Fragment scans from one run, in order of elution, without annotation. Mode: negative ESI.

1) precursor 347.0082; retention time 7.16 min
mz_values = [78.958, 328.985, 96.968, 99.999, 113.023, 156.935, 171.004, 194.993, 210.996, 247.026]
intensity_values = [10000, 3088, 1030, 1030, 1030, 1030, 1030, 1030, 1030, 1030]

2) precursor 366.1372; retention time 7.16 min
mz_values = [251.110, 78.958, 251.124, 93.043, 114.056, 143.038, 152.993, 154.058, 172.074, 190.080]
intensity_values = [10000, 5000, 5000, 2500, 2500, 2500, 2500, 2500, 2500, 2500]

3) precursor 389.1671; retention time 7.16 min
mz_values = [225.089, 181.105, 78.958, 109.015, 115.047, 128.033, 145.060, 59.009, 96.014, 118.048]
intensity_values = [10000, 6001, 3000, 3000, 3000, 3000, 3000, 1500, 1500, 1500]

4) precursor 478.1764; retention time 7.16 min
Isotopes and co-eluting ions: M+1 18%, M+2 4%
mz_values = [358.133, 478.174, 258.072, 328.127, 241.042, 228.060, 196.070, 211.031, 359.137, 340.126]
intensity_values = [10000, 6460, 2922, 2235, 2117, 1881, 1680, 1340, 1214, 1166]

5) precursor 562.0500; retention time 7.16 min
mz_values = [318.020, 358.136, 478.177, 241.046, 544.220, 328.130, 196.072, 211.029, 230.992, 258.074]
intensity_values = [10000, 6543, 4890, 2445, 2445, 1956, 1467, 1467, 1467, 1467]

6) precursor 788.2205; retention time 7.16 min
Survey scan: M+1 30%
mz_values = [243.031, 318.020, 358.144, 562.242, 78.958, 328.104, 358.117, 478.149, 478.174, 519.208]
intensity_values = [10000, 3857, 1170, 1170, 585, 585, 585, 585, 585, 585]

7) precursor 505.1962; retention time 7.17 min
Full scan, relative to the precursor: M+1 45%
mz_values = [358.141, 376.149, 505.194, 128.036, 376.166, 485.233, 487.200, 146.054, 266.136, 332.153]
intensity_values = [10000, 7998, 7998, 6001, 6001, 3999, 3999, 2000, 2000, 2000]

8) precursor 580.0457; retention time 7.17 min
mz_values = [447.992, 490.002, 281.086, 383.117, 96.971, 101.026, 146.043, 179.051, 298.032, 336.060]
intensity_values = [10000, 3818, 2546, 2546, 1273, 1273, 1273, 1273, 1273, 1273]

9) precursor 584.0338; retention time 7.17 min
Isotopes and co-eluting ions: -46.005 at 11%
mz_values = [243.023, 318.017, 419.970, 78.957, 230.981, 300.958, 300.977, 317.992, 584.029, 230.987]
intensity_values = [10000, 2969, 1744, 1309, 872, 872, 872, 872, 872, 436]

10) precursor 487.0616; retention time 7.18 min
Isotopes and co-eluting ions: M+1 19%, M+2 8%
mz_values = [243.025, 184.072, 267.106, 179.044, 96.007, 78.959, 167.048, 285.122, 299.091, 88.039]
intensity_values = [10000, 4004, 3606, 2113, 1130, 848, 848, 848, 848, 565]

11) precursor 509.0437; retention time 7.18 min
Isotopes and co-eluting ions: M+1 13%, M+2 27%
mz_values = [243.029, 344.969, 78.954, 285.119, 305.086, 96.967, 179.046, 207.037, 210.994, 230.983]
intensity_values = [10000, 2491, 1993, 997, 997, 498, 498, 498, 498, 498]

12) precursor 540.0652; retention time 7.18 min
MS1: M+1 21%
mz_values = [243.027, 175.015, 296.041, 120.014, 540.061, 272.952, 78.958, 177.039, 328.033, 408.014]
intensity_values = [10000, 4585, 3845, 3196, 2703, 1884, 1412, 1412, 1412, 1412]

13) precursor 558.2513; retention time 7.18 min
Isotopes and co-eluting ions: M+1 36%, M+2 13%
mz_values = [558.254, 346.055, 429.215, 128.035, 201.101, 78.959, 96.969, 211.002, 408.003, 146.043]
intensity_values = [10000, 6357, 3491, 818, 754, 603, 603, 603, 603, 453]

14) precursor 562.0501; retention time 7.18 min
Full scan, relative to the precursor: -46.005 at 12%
mz_values = [318.017, 558.264, 199.016, 230.983, 346.050, 429.197, 558.054, 559.253, 175.015, 243.027]
intensity_values = [10000, 2673, 1194, 895, 895, 895, 895, 895, 597, 597]

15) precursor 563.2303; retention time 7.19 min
mz_values = [399.159, 519.202, 318.022, 443.183, 299.098, 319.020, 343.126, 202.079, 282.072, 324.140]
intensity_values = [10000, 6576, 6039, 2676, 2213, 1771, 1771, 1328, 1328, 1328]

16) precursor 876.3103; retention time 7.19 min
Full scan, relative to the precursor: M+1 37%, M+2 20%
mz_values = [290.097, 563.241, 519.214, 299.095, 323.023, 443.192, 873.545, 873.562, 119.036, 220.083]
intensity_values = [10000, 10000, 7498, 5000, 5000, 5000, 5000, 5000, 2500, 2500]

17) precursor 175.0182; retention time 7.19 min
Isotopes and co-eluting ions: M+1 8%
mz_values = [59.017, 78.962]
intensity_values = [10000, 5000]

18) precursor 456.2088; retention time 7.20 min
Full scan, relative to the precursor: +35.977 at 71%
mz_values = [131.043, 328.124, 113.035, 96.969, 114.014, 114.023, 115.059, 181.099, 210.048, 213.101]
intensity_values = [10000, 3328, 1997, 1332, 1332, 1332, 1332, 1332, 1332, 1332]

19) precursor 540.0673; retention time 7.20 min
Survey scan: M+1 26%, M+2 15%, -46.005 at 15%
mz_values = [243.033, 175.017, 296.041, 328.040, 120.013, 177.034, 78.962, 272.952, 346.045, 408.008]
intensity_values = [10000, 5630, 4177, 2324, 2104, 2104, 1683, 1683, 1262, 1262]

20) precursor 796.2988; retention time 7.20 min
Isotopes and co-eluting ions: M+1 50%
mz_values = [296.029, 175.022, 243.018, 243.027, 120.011, 667.259, 151.985, 177.026, 328.040, 408.003]
intensity_values = [10000, 7500, 7500, 7500, 5000, 5000, 2500, 2500, 2500, 2500]

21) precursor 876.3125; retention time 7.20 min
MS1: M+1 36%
mz_values = [876.305, 796.290, 290.083, 796.325, 873.533, 160.058, 482.044, 535.009, 797.313, 816.090]
intensity_values = [10000, 234, 176, 117, 117, 59, 59, 59, 59, 59]

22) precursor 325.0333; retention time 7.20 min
mz_values = [78.962, 59.018, 74.023, 125.069, 243.020, 139.055, 157.060, 96.967, 139.043, 141.067]
intensity_values = [10000, 1953, 1953, 1953, 1953, 1302, 1302, 651, 651, 651]

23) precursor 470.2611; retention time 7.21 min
mz_values = [440.127, 154.065, 225.087, 202.075, 96.006, 109.007, 146.043, 153.066, 171.004, 181.090]
intensity_values = [10000, 7500, 7500, 5000, 2500, 2500, 2500, 2500, 2500, 2500]

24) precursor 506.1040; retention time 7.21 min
mz_values = [128.033, 249.055, 155.028, 190.066, 224.069, 225.091, 242.073, 243.027, 267.108, 272.087]
intensity_values = [10000, 6665, 3333, 3333, 3333, 3333, 3333, 3333, 3333, 3333]

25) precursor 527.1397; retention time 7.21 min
mz_values = [243.025, 243.040, 78.956, 128.033, 154.060, 283.099, 479.191, 201.030, 241.101, 265.082]
intensity_values = [10000, 7500, 5000, 5000, 5000, 5000, 5000, 2500, 2500, 2500]

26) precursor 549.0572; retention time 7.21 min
mz_values = [305.084, 154.058, 243.025, 283.097, 323.018, 78.961, 213.093, 213.108, 304.027, 319.005]
intensity_values = [10000, 7500, 5000, 5000, 5000, 2500, 2500, 2500, 2500, 2500]

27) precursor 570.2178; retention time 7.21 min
mz_values = [570.226, 229.084, 305.086, 450.171, 526.182, 78.957, 243.036, 305.096, 349.120, 419.967]
intensity_values = [10000, 7500, 5000, 5000, 5000, 2500, 2500, 2500, 2500, 2500]

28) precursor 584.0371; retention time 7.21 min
mz_values = [243.029, 318.022, 419.973, 419.953, 540.186, 78.958, 243.051, 464.029, 78.963, 142.048]
intensity_values = [10000, 9151, 6257, 4306, 4306, 3230, 2153, 2153, 1076, 1076]

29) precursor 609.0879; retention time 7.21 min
mz_values = [243.027, 365.061, 609.084, 318.022, 110.031, 211.002, 289.947, 304.022, 384.000, 400.038]
intensity_values = [10000, 10000, 10000, 7503, 2500, 2500, 2500, 2500, 2500, 2500]

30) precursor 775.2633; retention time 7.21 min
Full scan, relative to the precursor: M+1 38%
mz_values = [775.261, 243.025, 243.033, 610.976, 290.074, 318.012, 365.067, 446.921, 509.016, 584.239]
intensity_values = [10000, 1372, 1372, 1372, 686, 686, 686, 686, 686, 686]

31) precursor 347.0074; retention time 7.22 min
mz_values = [78.958, 187.083, 328.988, 265.007, 80.965, 96.969, 110.021, 113.035, 118.953, 128.030]
intensity_values = [10000, 6001, 6001, 3999, 2000, 2000, 2000, 2000, 2000, 2000]

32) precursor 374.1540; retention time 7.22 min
mz_values = [146.045, 78.958, 96.006, 102.054, 128.032, 166.090, 319.980, 339.106, 356.150, 103.046]
intensity_values = [10000, 5000, 5000, 5000, 5000, 5000, 5000, 5000, 5000, 2500]

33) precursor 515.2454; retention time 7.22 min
mz_values = [400.221, 515.239, 399.237, 200.100, 471.264, 124.041, 115.005, 132.029, 88.039, 96.010]
intensity_values = [10000, 9414, 4695, 1469, 1469, 1102, 734, 734, 367, 367]

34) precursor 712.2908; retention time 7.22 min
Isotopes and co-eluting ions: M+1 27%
mz_values = [515.249, 399.226, 400.201, 400.218, 515.230, 682.282, 399.249, 461.194, 491.181, 491.206]
intensity_values = [10000, 5999, 5999, 5999, 5999, 5999, 3997, 3997, 3997, 3997]

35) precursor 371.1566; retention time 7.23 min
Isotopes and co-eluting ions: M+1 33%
mz_values = [175.013, 120.011, 85.039, 143.043, 177.036, 102.003, 86.021, 97.040, 99.059, 74.008]
intensity_values = [10000, 9341, 2695, 2069, 1826, 1461, 1096, 1096, 1096, 731]

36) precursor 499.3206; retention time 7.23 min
mz_values = [499.321, 129.066, 233.066, 242.110, 255.049]
intensity_values = [10000, 5000, 5000, 5000, 5000]

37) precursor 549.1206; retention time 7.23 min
mz_values = [385.155, 505.181, 285.089, 329.108, 210.040, 213.095, 302.114, 305.079, 310.111, 429.154]
intensity_values = [10000, 6971, 5227, 5227, 3486, 3486, 3486, 3486, 3486, 3486]

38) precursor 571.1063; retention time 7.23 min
mz_values = [305.091, 549.211, 78.961, 310.116, 312.076, 407.033, 505.184, 527.276, 171.047, 184.074]
intensity_values = [10000, 7500, 5000, 5000, 5000, 5000, 5000, 5000, 2500, 2500]

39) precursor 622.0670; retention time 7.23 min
mz_values = [402.986, 562.015, 447.991, 490.011, 346.060, 384.981, 562.055, 622.060, 243.022, 312.946]
intensity_values = [10000, 10000, 7500, 7500, 5000, 5000, 5000, 5000, 2500, 2500]

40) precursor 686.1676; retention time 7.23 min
mz_values = [686.174, 343.090, 344.963, 384.964, 402.980, 447.985, 491.991, 562.022]
intensity_values = [10000, 5000, 5000, 5000, 5000, 5000, 5000, 5000]

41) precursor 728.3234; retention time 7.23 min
mz_values = [728.329, 684.273, 346.050, 381.087, 686.292, 698.282, 243.018, 244.029, 444.080, 461.043]
intensity_values = [10000, 7501, 5000, 5000, 5000, 5000, 2500, 2500, 2500, 2500]

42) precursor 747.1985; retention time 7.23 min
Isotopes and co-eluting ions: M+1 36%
mz_values = [243.027, 728.132, 728.162, 728.336, 729.148, 78.963, 244.027, 346.040, 448.000, 503.203]
intensity_values = [10000, 1489, 993, 993, 993, 497, 497, 497, 497, 497]

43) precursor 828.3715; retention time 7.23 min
mz_values = [663.974, 664.003, 828.379, 243.018, 448.006, 549.948, 663.938, 424.975, 584.018, 584.046]
intensity_values = [10000, 7500, 7500, 5000, 5000, 5000, 5000, 2500, 2500, 2500]

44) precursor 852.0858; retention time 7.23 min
mz_values = [852.087, 828.367, 540.055, 663.960, 687.979, 810.056, 819.924, 828.035, 828.403, 828.423]
intensity_values = [10000, 4800, 1200, 1200, 1200, 1200, 1200, 1200, 1200, 1200]

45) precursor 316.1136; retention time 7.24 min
mz_values = [78.962, 113.033, 135.978, 142.067, 145.102, 198.955, 199.949]
intensity_values = [10000, 5000, 5000, 5000, 5000, 5000, 5000]

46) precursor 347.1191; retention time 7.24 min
mz_values = [78.957, 96.960, 98.958, 113.035, 141.067, 196.072, 198.090, 96.006, 98.021, 98.948]
intensity_values = [10000, 5708, 3423, 2283, 2283, 2283, 2283, 1141, 1141, 1141]

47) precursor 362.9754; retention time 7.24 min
mz_values = [96.961, 78.957, 243.024, 243.038, 128.036, 154.060, 229.010, 328.975]
intensity_values = [10000, 7148, 7148, 3574, 1787, 1787, 1787, 1787]

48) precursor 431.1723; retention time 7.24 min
mz_values = [96.960, 179.046, 59.016, 78.959, 210.082, 281.081, 293.121, 396.110, 95.976, 96.006]
intensity_values = [10000, 798, 532, 532, 532, 532, 532, 532, 266, 266]

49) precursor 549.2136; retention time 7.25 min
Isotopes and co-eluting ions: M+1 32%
mz_values = [385.143, 96.960, 505.197, 429.159, 78.961, 268.060, 285.077, 304.985, 310.106, 311.099]
intensity_values = [10000, 6421, 6421, 3853, 2568, 2568, 2568, 2568, 2568, 2568]

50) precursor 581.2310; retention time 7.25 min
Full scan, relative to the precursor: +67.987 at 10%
mz_values = [563.028, 581.227, 323.031, 402.994, 384.973, 549.207, 118.052, 171.039, 176.933, 215.065]
intensity_values = [10000, 8682, 8140, 8140, 4883, 4883, 3257, 3257, 3257, 3257]

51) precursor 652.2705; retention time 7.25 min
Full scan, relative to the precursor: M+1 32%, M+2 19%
mz_values = [652.273, 540.065, 386.153, 408.002, 608.266, 171.037, 328.035, 342.143, 431.024, 537.208]
intensity_values = [10000, 3809, 1904, 1904, 1904, 952, 952, 952, 952, 952]

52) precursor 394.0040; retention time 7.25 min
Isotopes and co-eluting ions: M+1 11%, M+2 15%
mz_values = [96.961, 79.958]
intensity_values = [10000, 304]

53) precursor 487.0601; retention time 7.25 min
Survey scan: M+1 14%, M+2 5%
mz_values = [243.029, 78.958, 96.958, 244.033]
intensity_values = [10000, 1938, 615, 138]

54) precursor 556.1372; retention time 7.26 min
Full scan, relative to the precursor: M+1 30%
mz_values = [540.048, 272.957, 328.045, 426.018, 408.008, 346.060, 380.105, 158.927, 78.957, 134.044]
intensity_values = [10000, 3616, 3506, 2676, 2361, 1775, 991, 943, 872, 742]

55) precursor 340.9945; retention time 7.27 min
mz_values = [96.961, 79.956]
intensity_values = [10000, 371]

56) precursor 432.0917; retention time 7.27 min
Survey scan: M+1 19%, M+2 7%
mz_values = [96.961, 78.959, 200.940, 97.957, 134.044, 282.041, 79.959, 158.922, 211.004, 300.042]
intensity_values = [10000, 443, 400, 225, 225, 225, 169, 169, 169, 169]

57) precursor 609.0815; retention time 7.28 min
mz_values = [609.074, 386.991, 387.995, 384.984, 402.992, 364.010, 362.002, 499.014, 158.926, 385.980]
intensity_values = [10000, 1042, 768, 555, 518, 507, 420, 370, 354, 350]

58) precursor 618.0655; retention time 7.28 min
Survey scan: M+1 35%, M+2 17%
mz_values = [609.067, 504.023, 504.052, 522.059, 254.941, 387.981, 158.926, 402.997, 442.075, 78.957]
intensity_values = [10000, 6105, 3581, 3028, 2435, 2435, 1826, 1826, 1826, 1217]

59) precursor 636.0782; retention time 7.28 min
mz_values = [636.072, 522.039, 618.050, 96.960, 504.036, 540.062, 609.081, 176.941, 254.944, 272.953]
intensity_values = [10000, 2493, 2493, 1869, 1869, 1869, 1869, 1246, 1246, 1246]

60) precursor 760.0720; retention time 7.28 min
mz_values = [558.062, 540.046, 541.062, 346.050, 559.058, 638.019, 328.038, 272.960, 426.013, 408.009]
intensity_values = [10000, 6240, 688, 559, 514, 342, 320, 290, 234, 206]

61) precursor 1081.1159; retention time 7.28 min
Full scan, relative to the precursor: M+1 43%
mz_values = [1081.118, 540.049, 558.062, 1063.097, 541.042, 426.033, 541.068, 559.074, 734.066, 1063.060]
intensity_values = [10000, 8535, 3325, 549, 440, 264, 264, 264, 264, 264]

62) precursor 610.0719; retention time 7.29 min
mz_values = [386.985, 388.989, 384.981, 606.078, 284.041, 366.013, 387.998, 282.039, 364.005, 405.993]
intensity_values = [10000, 8866, 8214, 6366, 3892, 3267, 2869, 2700, 2642, 2274]

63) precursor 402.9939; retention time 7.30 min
mz_values = [158.931, 78.962, 111.024, 272.964, 384.995, 305.023, 96.972, 323.041, 290.965, 192.991]
intensity_values = [10000, 7314, 5415, 3225, 2014, 1302, 1215, 845, 495, 399]

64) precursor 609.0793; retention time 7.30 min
mz_values = [609.078, 386.991, 387.989, 384.984, 385.988, 405.999, 364.007, 285.044, 78.958, 283.038]
intensity_values = [10000, 724, 677, 508, 446, 325, 306, 304, 270, 256]

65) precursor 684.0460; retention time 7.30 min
mz_values = [684.045, 648.025, 444.948, 666.044, 609.085, 282.037, 382.993, 462.955, 630.009, 480.977]
intensity_values = [10000, 3186, 2751, 2554, 2365, 1788, 1115, 922, 784, 495]

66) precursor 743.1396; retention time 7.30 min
mz_values = [743.132, 709.013, 384.981, 562.035, 402.995, 709.095, 710.027, 111.021, 385.983, 447.998]
intensity_values = [10000, 9517, 5020, 4937, 898, 898, 898, 599, 599, 599]

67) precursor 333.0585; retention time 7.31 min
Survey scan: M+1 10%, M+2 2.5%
mz_values = [152.998, 241.018, 333.063, 78.961, 171.010, 96.974, 259.025]
intensity_values = [10000, 5571, 4219, 3591, 931, 731, 285]

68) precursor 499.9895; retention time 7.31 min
mz_values = [158.926, 111.021, 78.957, 402.989, 384.987, 272.960, 403.997, 305.020, 385.977, 323.023]
intensity_values = [10000, 5073, 4253, 2412, 2301, 2255, 1464, 1166, 952, 578]

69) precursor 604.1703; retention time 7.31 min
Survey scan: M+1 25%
mz_values = [402.989, 384.976, 380.010, 158.929, 282.034, 305.015, 96.967, 111.017, 359.987, 403.983]
intensity_values = [10000, 5928, 4758, 1534, 1052, 1052, 789, 789, 789, 789]

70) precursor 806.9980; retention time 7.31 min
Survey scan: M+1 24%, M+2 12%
mz_values = [402.995, 482.964, 806.996, 403.994]
intensity_values = [10000, 309, 218, 124]

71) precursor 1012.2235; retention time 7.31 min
mz_values = [809.153, 1012.229, 608.072, 606.068, 402.997, 607.071, 810.160, 404.991, 526.112, 403.994]
intensity_values = [10000, 4583, 3833, 3508, 2769, 2177, 916, 783, 475, 432]

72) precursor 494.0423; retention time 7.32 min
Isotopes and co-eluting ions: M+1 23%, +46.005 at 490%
mz_values = [158.926, 272.950, 282.037, 176.935, 384.976, 494.041, 402.995, 380.002, 78.958, 362.008]
intensity_values = [10000, 5610, 4426, 3188, 3003, 3003, 2622, 1997, 1793, 1158]

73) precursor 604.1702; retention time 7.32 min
mz_values = [402.989, 380.024, 384.978, 272.960, 158.926, 282.044, 305.005, 362.010, 403.999, 96.969]
intensity_values = [10000, 5259, 3042, 2015, 1445, 1399, 1088, 1088, 870, 653]

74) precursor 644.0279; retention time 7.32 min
mz_values = [644.025, 628.057, 238.889, 601.031, 417.963, 510.990, 402.000, 528.997, 585.062, 424.975]
intensity_values = [10000, 8188, 5396, 3196, 2402, 2131, 1246, 890, 890, 712]

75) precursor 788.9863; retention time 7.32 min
mz_values = [788.979, 464.950, 384.987, 691.023, 482.961, 628.050, 629.054, 709.024, 402.992, 482.982]
intensity_values = [10000, 5649, 1534, 970, 748, 748, 694, 513, 498, 390]

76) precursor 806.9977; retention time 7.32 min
mz_values = [402.995, 482.961, 806.992, 403.980]
intensity_values = [10000, 336, 207, 108]

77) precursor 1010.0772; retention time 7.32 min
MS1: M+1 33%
mz_values = [606.075, 402.992, 1010.071, 806.996, 607.075, 482.961]
intensity_values = [10000, 3335, 598, 488, 402, 109]

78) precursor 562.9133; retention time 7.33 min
mz_values = [282.036, 300.046, 464.949, 341.979, 238.893, 78.959, 96.971, 158.925, 362.002, 384.986]
intensity_values = [10000, 7946, 6979, 5808, 5222, 4183, 4151, 4022, 3622, 3285]

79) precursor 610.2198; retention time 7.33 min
mz_values = [606.074, 384.983, 402.991, 282.039, 362.004, 323.023, 272.959, 300.046, 607.088, 305.012]
intensity_values = [10000, 2000, 887, 804, 681, 418, 309, 237, 112, 104]

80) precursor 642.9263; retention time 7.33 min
mz_values = [238.891, 606.081, 464.952, 544.902, 610.079, 318.854, 384.992, 482.960, 482.988, 158.929]
intensity_values = [10000, 1482, 734, 439, 325, 293, 254, 200, 155, 137]

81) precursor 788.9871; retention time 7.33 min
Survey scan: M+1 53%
mz_values = [788.986, 464.943, 384.983, 691.000, 629.056, 482.966, 402.994, 709.016, 465.971, 158.924]
intensity_values = [10000, 5244, 1587, 1035, 501, 344, 338, 251, 125, 94]

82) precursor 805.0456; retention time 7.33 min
mz_values = [805.044, 384.981, 481.001, 788.994, 402.994, 464.943, 709.027, 499.010, 629.046, 691.000]
intensity_values = [10000, 3069, 1873, 1812, 1471, 1471, 677, 644, 515, 515]

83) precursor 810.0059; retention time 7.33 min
mz_values = [607.067, 606.067, 402.994, 404.994, 403.990, 405.998, 384.989, 527.111, 526.118, 788.994]
intensity_values = [10000, 7602, 7338, 7289, 7232, 3920, 2564, 2007, 1499, 1295]

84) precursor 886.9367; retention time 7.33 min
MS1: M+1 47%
mz_values = [482.960, 810.151, 402.991, 607.067, 807.598, 384.978, 403.996, 404.007, 404.994, 606.070]
intensity_values = [10000, 5669, 725, 491, 393, 295, 295, 295, 295, 295]

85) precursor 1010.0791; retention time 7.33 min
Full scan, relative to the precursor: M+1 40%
mz_values = [606.070, 1010.070, 806.987, 402.994, 607.074]
intensity_values = [10000, 414, 411, 382, 334]

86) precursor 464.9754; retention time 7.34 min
mz_values = [158.925, 384.975, 78.962, 272.962, 238.889, 352.919, 446.933, 366.973, 334.912, 254.952]
intensity_values = [10000, 7745, 2050, 2016, 1398, 1171, 773, 705, 542, 537]

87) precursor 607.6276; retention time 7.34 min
mz_values = [606.074, 384.981, 386.988, 282.039, 385.985, 362.002, 402.991, 404.996, 323.028, 364.007]
intensity_values = [10000, 4032, 2851, 1761, 1746, 1384, 1289, 1069, 878, 847]

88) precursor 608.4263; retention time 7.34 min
mz_values = [386.988, 384.981, 404.999, 385.990, 282.041, 284.041, 364.009, 78.958, 362.002, 272.957]
intensity_values = [10000, 5866, 5085, 3984, 3635, 2875, 2780, 2684, 2357, 2307]

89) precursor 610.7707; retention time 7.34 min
mz_values = [608.075, 609.080, 386.985, 282.034, 384.983, 284.036, 158.929, 385.988, 78.961, 404.999]
intensity_values = [10000, 2236, 1764, 857, 850, 825, 688, 667, 620, 504]

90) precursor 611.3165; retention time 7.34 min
mz_values = [608.078, 606.074, 609.066, 284.041, 384.975, 386.979, 387.983, 405.998, 78.959, 96.969]
intensity_values = [10000, 3716, 3716, 2788, 2788, 2788, 2788, 2788, 1858, 1858]

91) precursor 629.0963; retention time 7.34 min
mz_values = [384.981, 586.047, 425.969, 401.990, 445.007, 272.955, 424.972, 496.017, 402.997, 305.025]
intensity_values = [10000, 8374, 4488, 4406, 3877, 3723, 3402, 3236, 3104, 2824]

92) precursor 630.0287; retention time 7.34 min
mz_values = [587.047, 384.986, 401.993, 385.977, 403.996, 497.015, 587.065, 96.968, 323.026, 401.976]
intensity_values = [10000, 7957, 4826, 3618, 3618, 3618, 3618, 2413, 2413, 2413]

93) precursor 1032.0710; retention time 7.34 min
mz_values = [238.889, 708.021, 606.070, 828.985, 402.994, 318.862, 504.928, 607.081, 629.035, 630.079]
intensity_values = [10000, 7964, 7212, 3147, 864, 521, 521, 521, 521, 521]

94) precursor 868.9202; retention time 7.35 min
mz_values = [464.953, 609.070, 544.915, 238.891, 770.975, 691.012, 386.988, 482.973, 387.995, 709.031]
intensity_values = [10000, 9937, 7793, 2280, 2156, 1803, 1285, 850, 839, 725]

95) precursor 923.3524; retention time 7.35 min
mz_values = [923.362, 905.347, 808.349, 464.944, 238.896, 540.039, 544.899, 606.064, 661.283, 679.268]
intensity_values = [10000, 1399, 669, 365, 278, 182, 182, 182, 182, 182]

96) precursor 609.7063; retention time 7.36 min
mz_values = [386.991, 387.992, 388.992, 606.068, 402.995, 384.978, 405.003, 284.041, 323.026, 282.036]
intensity_values = [10000, 9303, 8769, 7371, 6604, 6477, 4377, 4352, 4295, 3958]

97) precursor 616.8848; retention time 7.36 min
mz_values = [610.087, 606.068, 282.032, 384.989, 402.992, 424.961, 323.018, 561.043, 585.055, 607.050]
intensity_values = [10000, 9931, 3486, 3486, 3486, 2791, 2093, 2093, 2093, 2093]

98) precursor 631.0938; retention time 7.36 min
mz_values = [384.978, 614.057, 613.055, 386.994, 307.028, 272.950, 282.029, 323.026, 402.992, 409.989]
intensity_values = [10000, 4250, 2566, 2170, 1539, 1231, 1231, 1231, 1231, 1231]

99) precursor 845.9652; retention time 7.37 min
mz_values = [238.894, 441.966, 642.891, 606.078, 632.063, 631.068, 384.978, 632.039, 158.926, 220.886]
intensity_values = [10000, 3379, 1554, 974, 256, 205, 154, 154, 102, 102]

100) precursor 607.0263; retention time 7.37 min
mz_values = [385.985, 384.981, 403.994, 402.994, 363.005, 362.002, 282.036, 324.029, 283.040, 323.026]
intensity_values = [10000, 7019, 3649, 3007, 2562, 2474, 2459, 2006, 1973, 1641]

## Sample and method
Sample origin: Homo sapiens
Instrument: ABI Sciex 6600 TripleTOF
Preparation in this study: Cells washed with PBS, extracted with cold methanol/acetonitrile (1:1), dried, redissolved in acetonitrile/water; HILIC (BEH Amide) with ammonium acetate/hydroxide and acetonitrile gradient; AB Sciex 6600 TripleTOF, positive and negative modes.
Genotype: wild type
Strain: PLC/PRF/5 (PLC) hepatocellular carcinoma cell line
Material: Cultured cells
Sample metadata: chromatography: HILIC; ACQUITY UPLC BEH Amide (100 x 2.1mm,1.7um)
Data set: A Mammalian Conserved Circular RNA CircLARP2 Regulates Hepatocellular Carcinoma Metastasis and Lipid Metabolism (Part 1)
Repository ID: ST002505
